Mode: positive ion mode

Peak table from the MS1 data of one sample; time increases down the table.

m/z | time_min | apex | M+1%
787.190 | 4.90 | 2.4e1 | -
413.058 | 4.90 | 3.2e1 | -
777.560 | 4.90 | 3.1e1 | -
596.168 | 4.92 | 3.3e1 | -
141.962 | 4.92 | 2.8e1 | -
851.234 | 4.93 | 5.9e1 | -
463.111 | 4.94 | 5.6e1 | -
464.119 | 4.94 | 3.6e1 | -
597.269 | 4.94 | 2.6e1 | -
145.928 | 4.94 | 1.4e1 | -
175.144 | 4.95 | 5.5e1 | -
186.955 | 4.95 | 2.5e1 | -
579.158 | 4.97 | 7.4e1 | -
401.149 | 4.97 | 5.6e1 | -
495.122 | 4.97 | 4.6e1 | -
182.190 | 4.98 | 6.0e1 | -
596.157 | 4.98 | 5.0e1 | -
331.146 | 4.98 | 4.9e1 | -
141.958 | 4.98 | 3.1e1 | -
177.053 | 4.98 | 2.3e1 | -
557.149 | 4.98 | 1.8e1 | -
111.018 | 5.01 | 3.4e1 | -
757.188 | 5.01 | 2.7e1 | -
112.012 | 5.01 | 1.8e1 | -
111.981 | 5.01 | 1.7e1 | -
510.230 | 5.02 | 4.9e1 | -
534.209 | 5.02 | 3.9e1 | -
209.149 | 5.03 | 6.7e1 | -
565.139 | 5.03 | 2.5e1 | -
662.175 | 5.03 | 2.0e1 | -
569.305 | 5.04 | 8.4e1 | 52
111.016 | 5.04 | 3.7e1 | -
189.088 | 5.04 | 3.1e1 | -
331.082 | 5.05 | 5.1e1 | -
493.124 | 5.06 | 3.9e1 | -
331.075 | 5.06 | 3.8e1 | -
610.174 | 5.07 | 6.2e1 | -
589.184 | 5.07 | 5.0e1 | 47
169.974 | 5.07 | 1.5e1 | -
186.955 | 5.08 | 3.6e1 | -
